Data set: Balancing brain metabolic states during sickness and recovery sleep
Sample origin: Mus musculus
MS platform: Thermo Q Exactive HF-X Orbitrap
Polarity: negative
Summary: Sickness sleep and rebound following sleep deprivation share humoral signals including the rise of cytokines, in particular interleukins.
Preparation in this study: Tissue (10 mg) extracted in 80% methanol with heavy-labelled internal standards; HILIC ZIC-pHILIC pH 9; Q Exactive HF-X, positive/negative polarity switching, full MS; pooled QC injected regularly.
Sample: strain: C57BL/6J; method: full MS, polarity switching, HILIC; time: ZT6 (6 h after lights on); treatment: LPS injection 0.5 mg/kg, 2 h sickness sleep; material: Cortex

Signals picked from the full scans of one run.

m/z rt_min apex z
401.0509 10.75 4.6e5 -
726.7952 10.76 2.3e6 -
448.8975 10.76 7.7e5 -
358.9065 10.76 6.6e5 -
135.9450 10.76 6.5e5 -
548.8665 10.76 5.7e5 -
130.0327 10.76 2.7e5 -
157.1233 10.78 4.1e6 1
151.0380 10.78 3.4e6 2
184.9856 10.78 1.3e6 -
360.9495 10.80 2.9e6 -
966.7960 10.80 2.5e6 -
156.9612 10.80 2.5e6 -
86.9812 10.80 1.7e6 -
216.9341 10.80 9.0e5 -
106.9646 10.82 2.4e6 -
86.9683 10.82 2.4e6 -
78.9532 10.82 9.7e5 -
185.9414 10.84 2.5e6 -
175.6324 10.84 1.6e6 -
205.9386 10.84 1.3e6 -
131.7240 10.84 6.9e5 -
76.9797 10.84 5.7e5 -
156.3751 10.84 5.0e5 -
87.7320 10.86 4.0e6 -
548.8541 10.86 2.0e6 -
131.7225 10.86 8.6e5 -
134.0471 10.86 8.5e5 -
205.9132 10.86 5.8e5 -
156.9498 10.88 4.1e6 1
87.4762 10.88 3.8e6 -
156.9297 10.88 3.6e6 -
790.8318 10.88 2.6e6 -
138.9354 10.88 2.3e6 -
238.9846 10.88 6.1e5 -
879.3146 10.88 5.6e5 -
155.9385 10.88 5.0e5 -
156.9426 10.89 3.6e6 -
156.9524 10.89 1.2e6 -
350.9420 10.89 1.0e6 -
196.9149 10.89 9.7e5 -
215.9373 10.89 7.5e5 -
550.8426 10.91 1.4e6 -
80.9632 10.91 9.6e5 -
403.8320 10.91 6.9e5 -
407.8382 10.91 5.7e5 -
156.9421 10.93 3.8e6 -
156.9308 10.93 2.7e6 -
350.8698 10.93 1.6e6 -
175.9624 10.93 1.1e6 -
78.9649 10.93 8.9e5 -
199.1702 10.95 1.1e6 -
190.9286 10.95 7.4e5 -
350.9005 10.95 6.1e5 -
76.9791 10.95 4.7e5 -
174.2845 10.97 1.5e6 -
286.8968 10.97 9.5e5 -
386.8577 10.97 5.4e5 -
157.5199 10.97 4.2e5 -
350.8842 10.97 4.1e5 -
352.8421 10.97 3.4e5 -
349.0142 10.97 3.0e5 -
144.1109 10.99 3.9e5 -
166.0507 10.99 3.7e5 -
350.8012 10.99 3.6e5 -
249.8847 11.01 4.1e5 -
116.9642 11.02 4.8e5 -
74.9907 11.02 2.7e5 -
96.9599 11.04 3.1e6 -
88.9880 11.04 1.3e6 -
86.9689 11.04 1.1e6 -
234.9357 11.08 8.8e5 -
216.9252 11.08 6.6e5 -
174.9863 11.08 5.2e5 -
156.0302 11.08 4.0e5 -
175.0781 11.08 2.8e5 -
129.0920 11.10 2.5e6 -
173.0093 11.10 1.3e6 -
115.0399 11.10 1.1e6 -
151.0399 11.10 8.8e5 -
129.0192 11.10 8.5e5 -
99.0450 11.10 2.7e5 -
138.9705 11.12 3.3e6 -
174.9990 11.12 9.7e5 -
967.7972 11.12 5.0e5 -
227.2016 11.12 4.4e5 -
249.1495 11.12 3.1e5 -
174.8349 11.14 3.7e5 -
86.9813 11.15 7.4e5 -
879.8162 11.15 5.6e5 -
297.0470 11.15 2.7e5 -
791.3331 11.17 3.8e5 -
194.9273 11.19 4.2e6 -
96.9695 11.19 3.3e6 -
98.9558 11.19 6.1e5 -
80.9746 11.19 5.1e5 -
68.2319 11.19 4.7e5 -
129.0385 11.19 4.5e5 -
196.9232 11.19 3.9e5 -
68.2324 11.19 3.3e5 -
273.9234 11.19 3.1e5 -
121.0293 11.21 3.9e6 -
138.0195 11.21 3.7e6 -
448.8880 11.21 2.3e6 -
105.0556 11.21 6.7e5 -
116.0797 11.21 5.1e5 -
703.8520 11.21 3.1e5 -
201.4124 11.23 4.0e5 -
254.9135 11.23 3.1e5 -
482.9611 11.23 3.0e5 -
174.9386 11.25 3.5e6 -
143.1076 11.25 3.2e6 -
234.9358 11.25 7.7e5 -
450.9814 11.25 5.1e5 -
132.0301 11.25 4.8e5 -
115.0763 11.27 4.2e6 -
86.9762 11.27 5.3e5 -
191.0196 11.28 2.0e6 -
156.9499 11.28 1.2e6 1
93.0012 11.28 9.2e5 -
275.0173 11.28 9.1e5 -
442.0169 11.30 8.6e5 -
174.9975 11.30 6.4e5 -
76.9700 11.32 3.5e5 -
101.0607 11.36 4.1e6 -
133.0141 11.36 4.3e5 -
174.9761 11.38 2.6e6 -
111.0086 11.38 2.6e6 -
176.9356 11.38 2.1e6 -
528.8640 11.38 4.9e5 -
233.1546 11.38 3.6e5 -
219.1753 11.41 3.0e6 -
366.9834 11.41 1.2e6 -
193.0238 11.43 1.1e6 -
152.0352 11.43 6.4e5 -
147.0297 11.43 3.5e5 -
96.9695 11.45 3.1e6 -
85.0294 11.45 5.5e5 -
121.0293 11.47 4.3e6 -
143.1076 11.47 3.3e6 -
192.0229 11.49 4.2e6 -
129.0920 11.49 2.5e6 -
352.8996 11.51 9.6e5 -
138.0195 11.53 3.7e6 -
174.9757 11.53 2.6e6 -
156.9426 11.53 1.1e6 -
612.7581 11.53 4.5e5 -
307.8760 11.53 2.8e5 -
338.9885 11.54 4.1e6 1
171.1390 11.54 1.7e6 -
168.9907 11.54 1.3e6 -
156.9619 11.54 7.4e5 -
101.0243 11.54 6.5e5 -
217.8932 11.54 4.0e5 -
86.9812 11.54 3.1e5 -
205.0352 11.56 2.8e6 1
305.8752 11.56 7.2e5 2
514.9525 11.56 5.9e5 -
394.8369 11.56 5.2e5 -
254.9229 11.58 5.3e5 -
165.0192 11.58 5.2e5 -
490.8633 11.58 2.7e5 -
306.8755 11.60 2.8e5 -
314.8994 11.62 4.0e6 -
156.9521 11.62 3.1e5 -
174.9750 11.64 2.4e6 -
174.9693 11.64 7.4e5 -
86.9814 11.64 2.8e5 -
121.0294 11.66 4.0e6 -
174.9523 11.66 3.1e6 -
129.0920 11.66 2.4e6 -
73.0294 11.66 2.1e6 -
350.9085 11.66 7.0e5 -
174.9380 11.69 2.4e6 -
101.0607 11.71 4.3e6 -
157.1232 11.71 4.3e6 -
174.9734 11.71 9.0e5 -
135.9449 11.71 4.1e5 -
230.5296 11.73 1.2e6 2
462.0668 11.73 6.5e5 -
138.0195 11.75 3.8e6 -
174.9525 11.75 3.3e6 -
156.9498 11.75 7.6e5 -
93.0345 11.77 4.1e6 -
233.1546 11.77 3.4e5 -
87.0451 11.79 3.2e6 -
219.1753 11.79 2.8e6 -
432.8660 11.79 1.4e6 -
156.9426 11.79 8.4e5 -
234.9357 11.79 7.2e5 -
156.9618 11.79 6.4e5 -
350.9726 11.79 3.7e5 -
138.0195 11.81 3.8e6 -
332.9100 11.81 1.6e6 -
608.8304 11.81 4.0e5 -
101.0607 11.84 4.2e6 -
87.0450 11.84 3.4e6 -
84.0090 11.84 1.8e6 -
296.8820 11.84 6.0e5 -
278.8715 11.84 3.2e5 -
